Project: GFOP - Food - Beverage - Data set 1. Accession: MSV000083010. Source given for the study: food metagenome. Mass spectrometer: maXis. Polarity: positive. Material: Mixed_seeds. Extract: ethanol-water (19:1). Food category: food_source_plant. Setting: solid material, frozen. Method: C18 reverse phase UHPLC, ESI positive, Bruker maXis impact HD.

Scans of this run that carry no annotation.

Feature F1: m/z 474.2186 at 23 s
peak_mz	intensity
86.0969	35
87.0563	3
87.1022	3
116.0353	5
132.1011	100
133.0604	18
133.1046	6

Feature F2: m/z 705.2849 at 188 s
peak_mz	intensity
127.0375	5
160.0746	23
177.0545	100
178.0571	12
294.1149	8
321.0995	20
322.0968	10
336.1240	12
337.1222	5
339.1093	31
340.1141	7
644.0095	22
705.2839	99

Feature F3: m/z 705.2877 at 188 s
peak_mz	intensity
127.0385	3
160.0756	31
177.0546	100
178.0576	11
195.0634	3
205.1341	6
261.0797	3
294.1071	4
321.0965	23
322.0999	4
336.1231	6
339.1068	38
340.1116	7
501.1615	3
644.0097	11
705.2883	74

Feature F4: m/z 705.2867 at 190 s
peak_mz	intensity
127.0398	8
145.0266	5
160.0761	22
161.0803	5
177.0546	100
178.0570	14
195.0655	4
205.1332	9
294.1116	5
321.0956	24
336.1205	9
339.1064	37
340.1116	6
501.1610	4
644.0128	14
705.2888	65

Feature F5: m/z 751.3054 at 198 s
peak_mz	intensity
151.0390	19
152.0409	4
260.1381	4
277.1672	24
295.0785	7
313.0936	12
589.2416	7
590.2515	7
751.3019	100

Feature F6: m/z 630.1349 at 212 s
peak_mz	intensity
295.1660	17
329.0678	100
351.0455	32
353.0655	20
381.0588	21
403.0305	27
413.0963	27
421.0455	41
431.0996	24
433.0456	20
449.1072	65
451.0548	19
453.0831	16
471.0910	97
513.1035	86
529.0646	25
547.0755	60
615.1339	24

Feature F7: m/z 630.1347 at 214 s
peak_mz	intensity
143.0270	18
207.0596	18
329.0656	33
351.0479	18
449.1202	22
471.0908	100
472.0955	23
513.0991	46
529.0587	16

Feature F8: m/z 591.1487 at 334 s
peak_mz	intensity
352.0556	27
353.0636	10
591.1495	100

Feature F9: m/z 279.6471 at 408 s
peak_mz	intensity
104.1071	52
112.9918	17
125.0002	33
131.0012	19
136.9304	20
139.0317	11
149.0132	16
154.9410	16
162.9456	11
163.0174	11
172.9514	22
180.9570	18
184.0736	100
190.9655	18
198.9682	29
210.9669	14
216.9776	31
228.9763	16

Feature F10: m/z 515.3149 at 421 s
peak_mz	intensity
86.0970	4
104.1068	34
146.9820	16
184.0730	5
313.2739	21
459.2494	100
460.2506	17
478.3295	7

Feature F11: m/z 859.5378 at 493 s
peak_mz	intensity
184.0737	62
185.0732	4
263.2383	11
283.0197	34
284.0237	5
337.2751	5
573.4929	4
574.4960	4
597.4877	5
599.5041	100
600.5069	43
601.5165	19
602.5267	5
802.5361	3
855.4994	3
856.5044	9
856.5780	6
857.5010	5

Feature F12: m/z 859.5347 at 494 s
peak_mz	intensity
137.1344	4
184.0738	56
185.0759	5
263.2371	9
283.0185	31
284.0186	3
337.2788	6
573.4832	5
574.4931	4
597.4877	6
599.5035	100
600.5067	40
601.5180	19
602.5190	8
856.5018	11
856.5932	6
857.5162	3
857.5872	4
